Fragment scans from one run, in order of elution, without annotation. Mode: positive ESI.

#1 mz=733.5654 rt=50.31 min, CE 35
356.3405=5
505.0463=4
505.7173=4
517.3309=8
553.6290=17
569.5347=7
570.7199=71
571.5452=100
580.7161=3
612.1739=4
613.2976=4
621.4360=4
659.4725=5
675.7188=5
677.5622=3
690.6886=5
715.5870=7
716.6558=6

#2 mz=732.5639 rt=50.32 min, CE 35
552.4127=11
570.4005=100

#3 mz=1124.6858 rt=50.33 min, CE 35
994.5791=6
995.6292=7
1038.6311=4
1065.6252=77
1066.6082=100
1096.6426=4
1105.6239=18
1106.6246=24

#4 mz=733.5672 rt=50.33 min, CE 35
553.6293=17
570.3387=21
571.5023=100
612.0116=7
715.4598=8
716.2354=6

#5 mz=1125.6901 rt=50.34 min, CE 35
995.6487=8
996.6438=4
1066.6306=100
1067.6204=66
1096.6340=3
1106.6260=22
1107.6777=17

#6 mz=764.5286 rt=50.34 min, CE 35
335.1541=9
423.2700=7
473.3009=11
493.3536=8
503.5604=7
553.4400=20
584.9146=10
585.5585=100
621.3373=8
651.5301=23
652.5654=44
655.3651=11
666.5850=12
719.8094=7
723.8108=7
729.3743=26
745.5478=11
746.7291=15

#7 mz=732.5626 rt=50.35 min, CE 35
552.5963=7
570.4658=100
714.4422=4

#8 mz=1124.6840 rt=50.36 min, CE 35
994.5792=4
995.5732=7
1038.6964=4
1065.6516=55
1066.6091=100
1096.6191=4
1105.8422=15
1106.6809=21

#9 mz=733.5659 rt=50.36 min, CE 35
421.5027=7
449.4435=6
492.3517=3
495.4721=5
521.1525=4
523.3989=9
552.9734=5
553.6332=12
570.5855=38
571.4720=100
583.9932=4
610.8845=5
621.4182=7
635.3951=3
645.4238=7
658.9705=4
715.4992=11
716.6619=13

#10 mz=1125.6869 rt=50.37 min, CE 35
995.7266=3
996.6379=7
1039.6104=4
1066.6444=39
1067.6171=100
1097.5319=4
1106.6724=8
1107.6128=25

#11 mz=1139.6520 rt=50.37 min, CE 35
1010.4846=5
1053.6660=3
1081.5586=100
1121.6083=42

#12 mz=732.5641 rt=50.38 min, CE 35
552.4750=10
570.3991=100

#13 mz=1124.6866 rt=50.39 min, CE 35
994.5720=5
995.5813=8
1038.5740=3
1065.6404=54
1066.6201=100
1096.7375=4
1105.6689=12
1106.6466=26

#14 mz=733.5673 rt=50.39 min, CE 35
395.2060=4
401.2222=3
522.5396=5
535.5950=6
553.4670=6
570.7554=46
571.4811=100
577.6850=6
612.2555=6
621.3945=11
635.4964=6
673.6035=6
690.2842=6
705.3088=5
715.9864=17

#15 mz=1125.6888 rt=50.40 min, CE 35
995.5624=8
996.6685=6
1065.9595=13
1066.6887=100
1067.6259=83
1096.6875=4
1097.7279=3
1106.6475=23
1107.6605=22

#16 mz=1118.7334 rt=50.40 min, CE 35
652.4454=13
722.7426=24
764.6771=12
779.6111=13
781.5097=21
816.7179=13
819.6084=15
828.6564=19
874.6526=13
880.4519=18
910.4100=35
911.3533=18
966.9421=22
1008.5027=29
1047.5803=20
1075.6053=29
1089.6357=17
1091.5039=100

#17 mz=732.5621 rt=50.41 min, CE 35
552.4370=10
570.3486=100

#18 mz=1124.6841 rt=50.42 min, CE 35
994.5846=5
995.5925=8
1037.5531=3
1038.5936=3
1065.6289=86
1066.6106=100
1096.6172=3
1105.6506=19
1106.5985=27

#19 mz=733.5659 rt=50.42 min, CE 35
553.3694=12
570.5356=25
571.4012=100
572.1181=3
577.7088=6
602.0043=5
635.1911=5
715.3528=6
716.0690=3

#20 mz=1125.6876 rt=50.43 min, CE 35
995.6322=5
996.6510=7
1039.6692=4
1066.5569=69
1067.6064=100
1097.6174=4
1106.5837=17
1107.6504=28

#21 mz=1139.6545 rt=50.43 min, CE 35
1010.6416=4
1053.5505=3
1081.5922=100
1121.6013=38

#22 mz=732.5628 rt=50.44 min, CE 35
552.4359=10
570.4480=100

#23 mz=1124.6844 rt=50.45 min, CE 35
995.6128=8
1038.5964=4
1065.7373=38
1066.6499=100
1096.6458=4
1105.7692=8
1106.6576=25

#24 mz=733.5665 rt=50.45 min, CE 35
553.5078=12
570.3271=23
571.3952=100
715.7589=8

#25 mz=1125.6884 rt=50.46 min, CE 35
995.6426=6
996.6853=6
1038.6155=4
1039.6377=3
1066.5597=88
1067.6104=100
1096.6635=4
1097.7527=3
1106.6268=22
1107.6390=28

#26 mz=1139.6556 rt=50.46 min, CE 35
1010.4473=3
1081.5554=100
1111.5173=3
1121.5608=40

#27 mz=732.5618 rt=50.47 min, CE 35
552.4376=9
570.3870=100

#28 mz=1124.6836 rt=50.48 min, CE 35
994.5981=5
995.6136=8
1038.6182=6
1065.7057=65
1066.6372=100
1096.6304=3
1105.8372=18
1106.6918=24

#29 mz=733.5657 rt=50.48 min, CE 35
553.4442=9
570.4855=24
571.4511=100
621.7230=5

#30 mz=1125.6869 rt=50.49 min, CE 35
995.5813=6
996.5739=7
1038.6693=3
1066.5420=100
1067.6377=84
1096.6023=4
1106.6353=23
1107.7515=22

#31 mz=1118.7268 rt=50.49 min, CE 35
392.3433=13
576.6893=15
641.1992=14
653.8465=13
752.0699=30
763.3347=59
833.7666=18
859.6470=13
923.5912=14
930.8467=19
960.8231=19
962.4647=27
1000.4763=37
1008.6733=43
1046.8685=14
1075.6062=92
1090.4840=59
1091.5834=100

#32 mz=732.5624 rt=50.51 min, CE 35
552.6161=7
570.3391=100

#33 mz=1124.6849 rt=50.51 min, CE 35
994.5657=7
995.6324=7
1038.6667=3
1065.6915=100
1066.6394=98
1105.6616=24
1106.6619=25

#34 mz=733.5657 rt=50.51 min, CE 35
553.5240=8
570.4873=24
571.4567=100

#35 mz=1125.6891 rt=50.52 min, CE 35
995.6277=5
996.6028=7
1038.9685=3
1039.7655=3
1066.0591=15
1066.7173=62
1067.6512=100
1097.7045=3
1106.6257=14
1107.6624=26

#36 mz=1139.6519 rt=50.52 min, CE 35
1010.4529=4
1081.5675=100
1121.6168=35

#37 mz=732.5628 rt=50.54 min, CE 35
552.4048=8
570.4240=100

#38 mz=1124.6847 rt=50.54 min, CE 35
994.7450=4
995.6396=8
1038.6334=5
1065.7627=42
1066.6462=100
1096.6494=3
1105.8003=9
1106.6899=26

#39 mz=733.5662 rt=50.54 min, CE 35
535.5016=3
553.4675=7
570.5212=27
571.3677=100
715.2404=4

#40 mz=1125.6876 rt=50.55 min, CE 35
995.5417=7
996.5640=7
1038.5670=3
1065.8674=10
1066.6361=90
1067.6122=100
1096.6199=3
1097.6361=4
1106.5625=21
1107.6152=26

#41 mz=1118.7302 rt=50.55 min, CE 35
558.9625=13
613.1408=9
707.6545=11
722.5648=10
736.3553=12
763.3937=14
830.0333=15
876.2373=26
876.9834=15
877.6007=10
909.4473=9
948.7617=11
962.7053=22
1008.4629=40
1060.6973=11
1075.5996=23
1089.8236=20
1091.4617=100

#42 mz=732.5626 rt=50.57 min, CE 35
552.4525=8
570.4502=100

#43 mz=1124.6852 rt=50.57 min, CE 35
994.7764=4
995.5845=6
1038.7405=4
1065.7401=46
1066.6426=100
1096.6223=4
1105.7080=10
1106.7028=27

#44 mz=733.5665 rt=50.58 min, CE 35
553.5874=7
570.6119=33
571.4368=100

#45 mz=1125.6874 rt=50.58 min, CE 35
995.5911=7
996.6289=5
1038.6666=4
1066.6160=100
1067.6243=72
1096.6923=3
1097.7864=3
1106.6451=20
1107.6646=19

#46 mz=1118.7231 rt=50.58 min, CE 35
570.6273=17
621.1261=18
654.4485=14
733.7751=14
752.1927=20
753.1804=24
871.6816=25
877.4983=13
906.6886=19
950.6082=15
978.4974=21
1008.7605=35
1045.8772=18
1075.4282=13
1089.5748=17
1090.6989=14
1091.6483=100
1100.8145=14

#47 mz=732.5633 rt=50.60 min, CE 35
552.4975=10
570.3411=100

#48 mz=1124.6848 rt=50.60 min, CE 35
994.5854=8
995.6809=7
1037.6550=4
1038.6655=3
1065.6404=97
1066.6013=100
1096.6691=3
1105.6404=21
1106.6017=25

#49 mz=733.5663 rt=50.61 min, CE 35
553.5316=8
570.5650=36
571.4708=100

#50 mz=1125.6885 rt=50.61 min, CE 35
995.6494=6
996.6482=6
1038.8315=4
1066.5662=100
1067.6379=78
1096.6239=3
1106.6523=21
1107.6396=20

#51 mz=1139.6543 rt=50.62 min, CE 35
1010.6018=4
1081.5454=100
1111.5873=3
1121.6008=39

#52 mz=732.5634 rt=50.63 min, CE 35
552.5000=8
570.3588=100

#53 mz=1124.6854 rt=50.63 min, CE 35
995.5409=6
1065.8386=29
1066.6440=100
1096.7233=3
1105.8755=5
1106.7158=26

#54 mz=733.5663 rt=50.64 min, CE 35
553.4910=8
570.4854=27
571.3708=100

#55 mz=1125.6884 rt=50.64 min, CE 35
995.5673=6
996.5433=8
1039.6265=4
1065.8528=9
1066.7937=100
1067.6536=87
1097.6641=4
1106.6414=21
1107.6290=26

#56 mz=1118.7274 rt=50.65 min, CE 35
752.6030=33
797.5134=10
821.5544=10
867.0359=11
877.6202=11
898.6716=21
906.7493=10
932.6855=12
948.8292=9
962.6298=27
964.8572=13
1005.4719=11
1008.8750=30
1033.8063=12
1076.0210=10
1089.6399=13
1091.7230=100
1101.5981=31

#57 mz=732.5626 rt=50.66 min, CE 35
552.4502=10
570.3715=100

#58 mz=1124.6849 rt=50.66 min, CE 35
994.5522=5
995.6844=7
1038.7096=4
1065.6062=62
1066.6072=100
1096.6326=4
1105.6113=15
1106.5988=26

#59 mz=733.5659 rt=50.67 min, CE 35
521.3664=4
535.2949=4
553.4816=13
570.5038=22
571.3958=100
621.4177=5

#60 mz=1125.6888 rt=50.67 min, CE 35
995.6104=5
996.7035=7
1039.6968=5
1066.0657=12
1066.8557=70
1067.6627=100
1097.6976=5
1106.5393=14
1107.6475=31

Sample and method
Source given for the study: Brassica oleracea var. capitata
Acquired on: LTQ-FT (Thermo Fisher Scientific)
This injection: organism: Brassica oleracea var. capitata; cultivar: YR Tenkuu; tissue: leaf
Title: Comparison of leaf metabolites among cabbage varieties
